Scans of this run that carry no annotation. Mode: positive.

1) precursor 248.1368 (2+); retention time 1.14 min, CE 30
61.0285 36
70.0653 19
72.0808 18
73.0284 18
84.0807 23
85.0284 39
86.0964 94
91.0390 47
97.0286 21
99.0916 11
100.0757 39
102.0550 17
120.0808 15
127.0392 11
128.0708 13
129.1022 29
130.0499 25
132.1015 10
136.0752 14
143.1179 22
145.0970 28
148.0606 11
184.0606 12
184.1168 18
189.1232 19
202.1187 27
230.1394 100
333.2119 13

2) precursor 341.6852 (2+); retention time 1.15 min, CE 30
84.0443 6
101.0710 39
115.0866 26
127.0866 38
129.0660 22
155.0816 24
175.1190 19
198.1230 8
226.1186 23
244.1657 9
255.1450 10
269.1424 26
269.6445 7
272.1721 10
277.6560 79
278.1571 21
283.1401 9
312.1668 10
329.1934 93
330.1961 12
439.2407 19
440.2259 39
441.2292 8
457.2522 100
458.2541 19
554.3047 32
555.3061 9
611.3265 19

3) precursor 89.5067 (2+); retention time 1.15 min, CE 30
42.0338 15
44.0495 66
57.4858 1
66.4908 1
68.9935 9
72.0446 1
77.5005 2
77.9988 100
78.5004 5
82.9965 12
86.5057 2
87.0040 78
87.5054 3
89.5070 7
96.0095 2
98.5122 5
99.7573 1
112.9668 1
113.9637 50
114.9644 1
131.9741 9

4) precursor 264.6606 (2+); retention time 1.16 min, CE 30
70.0651 21
72.0808 48
73.0841 1
84.0808 8
86.0964 3
101.0709 7
101.1071 2
127.0866 7
129.0672 3
129.1022 100
130.0871 3
130.1061 5
147.1127 9
155.0815 6
157.0968 11
200.1280 6
201.1230 4
218.1387 4
226.1551 8
228.1232 5
244.1654 27
245.1689 3
246.1331 7
283.1774 1
301.1870 21
302.1916 3
372.2238 30
373.2273 5

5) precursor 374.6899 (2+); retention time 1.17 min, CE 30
84.0808 17
86.0964 100
87.0995 4
102.0549 8
129.1022 28
130.0863 9
133.0610 7
142.1230 7
147.1128 21
152.1068 4
187.1441 11
201.1231 6
203.1027 5
215.1392 9
226.1179 5
231.0978 11
241.0818 4
258.1446 13
259.0929 5
260.1969 5
276.1559 12
360.1400 5
387.1870 9
405.1994 6
516.2278 7
534.2421 7
635.2895 19
636.2892 4

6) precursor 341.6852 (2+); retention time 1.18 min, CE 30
84.0807 5
86.0965 12
101.0711 5
115.0867 4
127.0867 13
129.1023 36
132.1020 5
147.0765 16
155.0817 9
169.1334 23
173.0922 9
195.0764 21
197.1282 18
212.1032 10
226.1554 7
227.1029 4
244.1293 100
246.1812 7
278.6510 10
280.1190 6
308.1116 9
326.1236 11
329.1945 7
330.1961 8
331.1981 4
343.1979 12
458.2468 7
459.2466 7

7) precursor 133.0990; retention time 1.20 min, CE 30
86.0964 38
87.0997 100

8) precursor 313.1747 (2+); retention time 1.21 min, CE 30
70.0652 100
71.0686 3
84.0807 3
86.0965 6
101.0709 11
110.0710 2
115.0866 3
127.0866 24
129.0659 11
132.1021 2
141.1022 17
155.0816 15
169.0969 7
175.1189 7
226.1184 8
249.1451 44
249.6465 9
255.1447 6
272.1714 4
329.1932 41
330.1952 4
383.2036 5
400.2302 88
401.2321 14
480.2610 2
497.2830 15
498.2836 4
554.3069 7

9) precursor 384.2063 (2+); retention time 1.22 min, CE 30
84.0807 12
86.0601 93
101.0709 75
127.0868 6
129.0658 29
129.1021 15
143.0816 28
147.1130 10
155.0811 8
156.0765 8
171.0764 35
235.1418 19
244.1659 16
301.1872 24
320.1768 100
320.6781 28
372.2216 8
384.2045 13
396.1880 27
453.2567 10
469.2770 48
470.2799 11
481.2519 31
482.2557 8
526.2988 63
527.2997 16
639.3466 44
640.3497 10

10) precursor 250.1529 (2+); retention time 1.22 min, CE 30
70.0652 36
72.0808 100
73.0841 6
84.0445 5
84.0807 8
86.0963 13
126.0551 17
127.0868 10
129.1022 6
138.0548 26
143.1178 95
144.0654 8
144.1214 5
155.0813 7
156.0772 5
168.0648 11
171.1127 7
175.1188 35
186.0767 5
204.0868 7
215.1150 6
255.1442 5
272.1715 9
312.1666 10
329.1930 74
330.1978 11
401.2308 7
428.2599 12

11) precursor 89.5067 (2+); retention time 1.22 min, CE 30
42.0338 16
44.0495 40
66.4915 2
68.9935 8
72.0444 1
72.9376 1
77.5003 1
77.9988 99
78.5002 5
82.9966 8
86.5057 2
87.0040 100
87.5052 5
89.5068 8
96.0097 2
98.5119 6
107.0201 1
113.9637 52
128.0965 1
131.9743 9

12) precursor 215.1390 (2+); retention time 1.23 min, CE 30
70.0651 100
72.0808 5
86.0964 2
129.1023 1
169.1334 3
187.1080 1
215.1389 40
329.1934 1

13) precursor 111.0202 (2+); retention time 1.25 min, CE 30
69.9936 3
77.9987 20
78.5002 19
78.9989 37
79.9967 3
83.9966 3
87.0040 20
87.5053 20
88.0042 100
88.5054 3
89.0018 11
89.5067 5
90.0082 10
90.5069 39
91.0090 3
91.5046 3
97.0095 11
98.5118 3
99.0134 7
99.5121 66
100.0137 4
100.5098 7
111.0200 6
113.9636 8
114.9646 3
115.9640 12
133.9745 12
138.9799 8

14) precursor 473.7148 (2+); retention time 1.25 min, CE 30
116.0707 4
117.0657 5
127.0865 17
129.1025 5
145.0609 6
155.0814 25
187.1075 100
188.1115 6
226.1189 5
244.1291 22
317.1448 4
320.1283 5
416.1894 4
574.2608 6
602.2544 13
616.2712 5
659.2818 4
675.3083 9
685.2902 5
703.2982 6
716.2974 12
732.3277 24
733.3306 8
742.3084 12
743.3114 4
760.3224 56
761.3237 15
802.3735 4

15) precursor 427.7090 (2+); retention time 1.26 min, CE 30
102.0549 23
115.0866 18
124.0391 15
127.0866 22
130.0499 22
141.0658 45
155.0815 29
159.0763 59
170.0450 16
175.1197 17
187.0714 51
187.1069 32
226.1186 22
244.1290 27
255.1452 16
269.1409 19
277.6559 60
278.1560 14
296.0982 13
312.1663 18
329.1931 78
440.2260 19
457.2511 29
554.3049 50
555.3096 14
611.3260 41
668.3475 100
669.3484 34

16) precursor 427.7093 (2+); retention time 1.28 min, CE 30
102.0550 19
115.0868 12
124.0395 12
127.0867 13
130.0500 16
141.0657 48
155.0813 15
159.0764 64
170.0447 16
175.1187 12
187.0714 50
187.1058 11
226.1188 16
269.1425 19
272.1719 15
277.6561 39
278.1556 16
312.1674 11
329.1932 66
330.1967 13
440.2238 13
457.2508 23
554.3045 46
555.3067 16
611.3257 28
612.3263 11
668.3477 100
669.3478 39

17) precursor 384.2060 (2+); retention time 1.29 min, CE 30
84.0808 10
86.0599 86
101.0709 74
129.0658 30
129.1020 13
143.0813 28
147.1132 9
155.0817 6
171.0764 33
226.1563 8
235.1417 18
244.1654 15
301.1874 26
311.1719 6
320.1766 100
320.6783 27
339.1671 7
372.2245 9
384.2060 11
396.1874 27
397.1895 5
469.2772 50
470.2796 9
481.2509 13
526.2980 58
527.3013 13
639.3463 42
640.3443 12

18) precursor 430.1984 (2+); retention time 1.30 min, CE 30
115.0866 5
116.0708 7
127.0866 24
129.1022 6
155.0815 28
173.0924 5
187.0724 6
187.1076 100
188.1115 8
226.1191 7
244.1291 20
329.1545 9
487.2267 6
501.2393 7
515.2217 14
572.2460 6
588.2783 9
598.2567 8
601.2670 6
616.2684 10
629.2605 15
630.2691 5
645.2967 30
646.2979 7
655.2770 14
656.2684 7
673.2903 67
674.2929 16

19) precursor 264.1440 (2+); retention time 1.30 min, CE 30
60.0444 7
70.0651 12
72.0808 10
84.0443 4
84.0807 5
86.0964 25
87.0998 3
110.0714 5
129.1022 22
131.0577 7
132.1017 6
157.1337 5
158.1380 3
182.1175 8
190.0713 5
200.1279 75
210.1125 4
218.1389 27
223.0556 3
228.1227 93
229.1274 2
241.0669 9
244.1658 9
246.1333 100
246.1660 3
264.1432 5
301.1868 3
372.2245 4

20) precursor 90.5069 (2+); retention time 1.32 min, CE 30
42.0338 6
44.0495 100
45.0334 1
45.0528 3
70.0124 1
72.0807 1
77.9987 10
78.5002 16
78.9989 13
79.9967 1
83.9967 1
87.0040 11
87.5054 20
88.0042 29
90.5068 2
97.0093 4
99.0127 1
99.5122 2
113.9639 6
114.9657 4
115.9638 4
116.9716 1
131.9747 2
133.9749 4

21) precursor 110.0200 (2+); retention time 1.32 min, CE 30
57.4854 1
66.4906 1
68.9934 6
77.5001 1
77.9987 100
78.5002 5
78.9988 2
82.9965 2
86.5054 2
87.0039 94
87.5054 5
88.0042 6
89.5067 38
90.0082 3
90.5068 2
96.0093 1
98.0141 1
98.5119 26
99.0134 2
99.5121 4
110.0199 3
113.9635 30
131.9741 10

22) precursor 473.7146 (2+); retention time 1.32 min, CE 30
117.0662 3
127.0866 12
129.1023 4
145.0613 4
155.0814 24
173.0923 3
187.1076 100
188.1114 7
212.1028 3
226.1184 3
230.1143 3
244.1292 31
269.1241 7
345.1756 4
416.1874 3
574.2565 5
602.2544 7
616.2679 3
659.2776 3
675.3079 5
703.2987 5
716.2929 6
732.3254 15
733.3173 3
742.3123 8
743.3190 3
760.3226 34
761.3253 10

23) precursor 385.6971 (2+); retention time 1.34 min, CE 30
86.0598 8
101.0710 13
127.0500 28
127.0867 14
129.1023 11
145.0611 8
147.1133 8
155.0813 13
159.0764 32
173.0557 59
187.0715 12
198.0867 12
210.0876 13
216.0978 13
226.1187 8
226.1549 10
235.1417 14
244.0952 8
244.1655 36
255.1090 10
301.1871 42
372.2248 15
469.2769 43
470.2794 12
526.2988 100
527.3010 30
597.3350 30
598.3386 12

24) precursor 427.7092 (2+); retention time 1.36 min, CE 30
96.0447 6
102.0549 22
115.0863 9
124.0390 12
127.0863 11
130.0502 6
141.0657 49
155.0812 9
159.0762 67
175.1192 10
187.0712 39
226.1186 15
269.1415 15
272.1715 10
277.6558 43
278.1577 9
312.1668 12
329.1931 51
330.1948 6
440.2227 12
457.2502 18
554.3039 34
555.3033 7
611.3271 19
612.3217 6
651.3223 6
668.3477 100
669.3472 28

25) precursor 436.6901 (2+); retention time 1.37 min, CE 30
101.0710 11
102.0550 5
116.0704 3
127.0870 4
141.0666 6
155.0817 5
159.0764 11
169.0970 3
171.0766 4
187.0710 11
189.0869 100
190.0896 7
226.1185 5
240.0973 3
266.1141 7
295.1400 3
309.1563 4
315.1311 6
337.1499 5
352.1875 3
370.1736 3
394.1732 4
419.2033 3
458.1982 3
463.1965 3
610.2631 5
628.2679 21
629.2651 7

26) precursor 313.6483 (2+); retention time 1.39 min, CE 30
70.0651 56
72.0808 30
84.0444 73
86.0965 49
101.0709 21
102.0548 22
110.0713 35
118.0863 9
127.0860 13
129.1020 15
130.0499 100
145.0606 9
147.0766 45
155.0817 9
164.0822 9
167.0928 16
178.0608 21
195.0875 57
217.6118 13
226.6158 25
249.1446 10
263.1496 23
286.0482 11
329.1927 11
349.1247 10
367.1386 17
400.2300 24
480.2207 9

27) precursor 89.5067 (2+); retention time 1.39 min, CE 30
42.0338 20
44.0495 18
68.9934 11
77.5001 1
77.9987 100
78.5005 6
82.9966 15
83.4980 1
86.5057 1
87.0040 69
87.5052 4
89.5066 5
96.0096 2
98.5119 5
112.9665 1
113.9636 59
114.9654 2
122.9637 1
131.9743 8

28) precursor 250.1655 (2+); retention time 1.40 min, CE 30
69.0697 4
70.0287 4
70.0651 18
72.0809 11
84.0443 22
84.0808 100
85.0649 3
85.0842 5
86.0964 43
88.0393 5
101.1073 5
102.0552 5
110.0711 9
129.0657 12
129.1022 69
130.0864 35
143.1178 4
147.1126 27
156.0767 3
175.1187 3
197.1282 36
241.6518 4
250.1658 17
258.1798 11
272.1726 6
275.2076 4
329.1934 5
371.2279 9

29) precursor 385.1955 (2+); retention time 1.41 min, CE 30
86.0600 12
101.0709 18
127.0504 30
127.0865 12
129.0659 8
145.0610 9
147.1125 8
155.0815 17
159.0765 26
173.0556 58
187.0716 12
198.0874 13
210.0876 13
216.0975 9
226.1192 8
226.1537 10
235.1421 16
244.1651 29
255.1091 9
301.1870 48
320.6785 9
372.2242 13
469.2763 40
470.2779 12
526.2985 100
527.3008 29
597.3356 38
598.3379 9

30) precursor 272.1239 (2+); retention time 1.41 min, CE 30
70.0651 100
72.0808 7
84.0443 8
84.0807 3
86.0600 14
86.0964 9
90.0550 14
96.0441 4
102.0548 11
110.0709 4
124.0393 5
127.0864 5
129.1026 6
141.0657 20
143.0817 11
155.0815 9
159.0763 27
160.0793 3
171.0762 32
173.0917 3
175.1196 10
187.0723 10
187.1074 27
225.0873 3
228.0975 4
244.1286 6
329.1458 3
357.1376 7

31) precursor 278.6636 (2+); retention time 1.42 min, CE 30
70.0651 23
72.0808 100
73.0842 4
84.0807 4
86.0965 8
101.0709 58
112.0865 4
115.0863 3
116.0700 3
127.0866 5
129.0657 19
129.1021 5
143.1179 11
149.0234 3
155.0819 4
157.0968 4
166.0529 3
175.1190 19
215.1142 3
232.1175 3
255.1451 11
272.1709 10
312.1656 12
329.1931 60
330.1960 8
411.2368 3
428.2614 39
429.2674 7

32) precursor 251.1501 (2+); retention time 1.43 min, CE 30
60.0443 1
69.0698 1
70.0652 2
72.0807 1
84.0808 2
86.0964 9
110.0712 13
129.1026 1
136.0754 1
138.0658 2
147.1128 1
166.0610 12
175.1192 1
178.1338 6
206.1287 1
223.1083 1
223.1550 12
234.1238 5
251.1501 100
272.1706 2

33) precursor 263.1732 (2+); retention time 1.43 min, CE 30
70.0652 46
72.0809 4
84.0445 6
84.0808 9
86.0964 100
87.0999 4
98.0597 3
101.1071 3
102.0544 4
110.0712 3
120.0807 7
126.0549 8
129.1023 12
130.0861 6
147.1124 14
157.0765 2
157.1335 77
158.1371 4
171.1134 5
175.0864 3
185.1287 6
195.1136 4
226.1532 8
244.1656 63
245.1169 2
245.1678 7
341.2184 39
342.2203 5

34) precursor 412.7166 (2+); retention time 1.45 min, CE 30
101.0708 98
127.0867 35
129.0659 40
129.1023 90
136.0761 30
141.1024 41
143.0814 50
155.0815 57
169.0975 35
171.0765 77
187.1078 72
226.1180 42
226.1540 31
244.1294 58
263.6541 41
301.1879 29
320.1775 20
348.6868 100
358.2084 38
396.1870 67
429.2437 23
493.2384 21
526.2980 69
583.3201 62
584.3200 23
639.3470 20
696.3672 55
697.3664 21

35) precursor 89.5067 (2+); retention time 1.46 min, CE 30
42.0338 18
44.0495 18
57.4859 2
68.9934 12
72.0442 1
77.9987 100
78.5001 4
82.9965 14
86.5056 1
87.0040 69
87.5052 3
89.5068 6
96.0092 2
98.0142 1
98.5116 5
113.9636 58
114.9669 1
122.9638 1
131.9739 7

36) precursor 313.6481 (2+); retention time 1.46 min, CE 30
70.0652 27
72.0808 100
84.0444 10
86.0963 8
106.0496 8
110.0712 18
116.0703 6
118.0862 37
129.1023 25
130.0502 8
167.0928 11
171.1127 8
175.1071 12
178.0606 11
181.0972 9
195.0885 30
199.1074 8
209.0925 8
212.6017 5
241.0265 10
264.1450 6
267.0063 17
295.0028 6
324.1299 7
381.1522 7
400.2291 5
481.2192 6
509.2094 8

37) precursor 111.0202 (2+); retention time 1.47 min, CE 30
69.9936 3
77.9987 20
78.5002 19
78.9989 36
79.9967 3
87.0040 22
87.5053 22
88.0042 100
88.5062 3
89.0018 9
89.5066 4
90.0082 10
90.5069 36
91.5046 3
97.0095 12
98.5116 3
99.0134 8
99.5122 64
100.0140 4
100.5098 6
111.0202 5
113.9635 9
114.9656 4
115.9640 13
116.9720 2
131.9740 3
133.9745 14
138.9799 8

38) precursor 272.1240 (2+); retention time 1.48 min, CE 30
70.0651 100
71.0684 3
72.0808 22
84.0444 8
84.0807 4
86.0600 16
86.0964 10
90.0549 14
96.0442 3
102.0548 13
110.0712 3
124.0394 7
127.0501 10
127.0864 6
129.1024 4
141.0658 22
143.0815 11
155.0813 9
159.0764 25
171.0763 34
173.0916 4
175.1194 9
187.0731 10
187.1075 31
226.1183 34
228.0982 3
244.1286 9
357.1346 5

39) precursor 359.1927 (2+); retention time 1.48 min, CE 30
84.0808 5
86.0600 13
86.0965 12
90.0554 2
101.0711 7
127.0867 7
129.0659 4
129.1024 8
143.1182 2
147.0760 8
155.0815 18
157.0974 6
171.0757 11
175.1193 2
185.0926 5
187.1075 4
195.0764 2
199.1436 3
203.1025 100
227.1392 4
242.1143 12
246.1084 70
246.1568 3
260.1239 39
329.1931 4
342.2121 2
359.1912 9
428.2617 2

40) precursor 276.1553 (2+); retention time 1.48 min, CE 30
60.0445 6
70.0652 12
72.0808 22
83.0605 6
84.0446 5
84.0808 8
86.0599 6
86.0964 48
88.0392 9
106.0500 5
113.0709 9
118.0861 19
129.1027 15
131.0814 39
132.1017 14
136.0756 27
137.0790 8
143.1178 100
144.1016 5
159.0763 37
159.1128 8
171.1122 16
187.1075 27
205.1181 37
212.1278 10
230.1386 42
248.1496 6
258.1336 48

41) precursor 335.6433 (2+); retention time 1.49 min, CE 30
76.0393 55
84.0445 7
84.0807 6
86.0964 41
88.0393 29
110.0713 36
120.0658 5
129.1022 6
145.0606 78
164.0820 11
167.0934 18
178.0611 23
191.0661 100
192.0698 5
195.0875 65
217.6104 8
226.6161 22
227.1178 7
235.1549 9
263.1494 20
292.1039 7
310.1153 9
332.0997 5
349.1254 15
367.1361 22
434.2139 7
452.2256 10
480.2184 13

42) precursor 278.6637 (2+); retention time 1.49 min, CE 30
70.0651 11
72.0808 100
73.0841 3
84.0806 2
86.0961 4
101.0709 61
112.0869 2
127.0862 4
129.0658 19
129.1022 4
143.1178 8
155.0814 4
157.0970 3
158.0920 4
166.0528 4
175.1189 19
212.1388 2
214.6338 2
215.1140 3
255.1451 10
272.1715 11
312.1661 11
313.1689 2
329.1932 59
330.1966 9
411.2330 5
428.2614 36
429.2624 7

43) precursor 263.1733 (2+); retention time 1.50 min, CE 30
69.0700 3
70.0651 43
72.0809 5
84.0443 4
84.0808 9
86.0964 100
87.0999 4
98.0599 4
110.0713 3
120.0806 6
126.0549 8
129.1021 12
130.0863 5
136.0756 3
147.1127 14
157.1335 92
158.1367 5
171.1129 6
185.1283 6
195.1134 3
213.1234 3
219.0646 6
226.1541 9
244.1334 3
244.1653 64
245.1682 7
341.2186 42
342.2218 7

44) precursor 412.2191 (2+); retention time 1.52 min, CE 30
101.0710 57
127.0864 29
129.0660 23
129.1020 45
136.0757 14
141.1021 29
143.0811 31
155.0813 51
169.0974 36
171.0762 39
187.1075 92
226.1176 45
244.1292 100
263.6529 36
301.1858 20
315.1661 15
320.1758 17
325.1498 25
348.6875 43
349.1875 17
358.2082 21
396.1872 38
412.2198 42
429.2449 12
526.2990 48
583.3201 44
639.3469 16
696.3662 28

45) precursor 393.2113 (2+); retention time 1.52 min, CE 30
84.0808 14
86.0600 84
86.0964 9
99.0553 30
117.0657 40
127.0866 7
129.1023 16
143.0817 9
145.0610 28
147.1130 11
155.0818 7
166.0536 8
171.0762 14
226.1557 8
242.1135 20
244.1654 18
301.1870 45
313.1870 9
321.1843 100
321.6854 20
370.2083 10
398.2033 16
400.2567 12
471.2913 11
528.3137 52
529.3191 13
641.3629 31
642.3642 8

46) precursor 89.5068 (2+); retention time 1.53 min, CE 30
42.0338 17
44.0495 13
57.4859 2
68.9935 12
77.5002 1
77.9987 100
78.5002 5
82.9965 13
87.0040 71
87.5051 3
89.5066 7
96.0094 2
98.5118 4
113.9636 57
114.9649 1
122.9638 1
131.9741 7

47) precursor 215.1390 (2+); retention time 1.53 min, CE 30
55.0543 2
56.0495 1
70.0651 20
72.0808 68
74.0602 2
84.0444 2
86.0964 7
110.0712 2
116.0705 100
127.0863 2
129.1018 2
130.0504 1
175.1185 4
215.1388 18
272.1705 2
329.1933 7

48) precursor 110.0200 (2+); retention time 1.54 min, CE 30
57.4855 1
66.4907 1
68.9934 8
77.5002 1
77.9987 100
78.5002 5
78.9988 2
82.9965 4
86.5053 1
87.0040 84
87.5054 5
88.0042 4
89.5067 39
90.0083 4
90.5070 2
96.0091 1
98.0143 1
98.5119 28
99.0134 2
99.5122 3
110.0200 3
113.9636 36
114.9646 1
131.9742 10

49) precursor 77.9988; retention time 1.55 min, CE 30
52.3745 86
64.4130 100

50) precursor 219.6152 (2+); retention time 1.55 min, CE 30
60.0444 2
69.0334 3
70.0652 3
72.0807 7
74.0601 11
84.0444 3
84.0808 29
86.0964 10
97.0282 2
118.0863 4
120.0808 100
121.0841 6
127.0390 2
129.1021 2
130.5911 5
137.1073 4
146.0596 2
166.0862 9
173.1284 3
176.0922 6
179.1179 2
186.6001 2
196.6132 3
209.1284 2
210.1128 4
227.1387 5
228.1229 33
229.1261 3

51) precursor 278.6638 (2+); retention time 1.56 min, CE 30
70.0652 14
72.0808 100
73.0842 3
84.0443 2
86.0964 4
101.0709 56
112.0867 3
116.0708 2
127.0867 4
129.0658 22
129.1024 6
143.1179 10
155.0815 4
157.0964 3
158.0926 3
166.0535 3
175.1189 20
183.1133 2
215.1151 5
255.1444 10
272.1717 12
312.1666 12
329.1932 65
330.1959 8
411.2365 3
428.2611 35
429.2652 8
485.2838 5

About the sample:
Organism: Lacticaseibacillus casei
Mass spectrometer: Thermo Orbitrap Exploris 120
This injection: material: bacterial cells; treatment: hydrogen peroxide oxidative stress; dose: 1.5 mM; genotype: evolved strain; medium: MRS; time: 2 hours; method: positive ion mode, reversed phase
Dataset: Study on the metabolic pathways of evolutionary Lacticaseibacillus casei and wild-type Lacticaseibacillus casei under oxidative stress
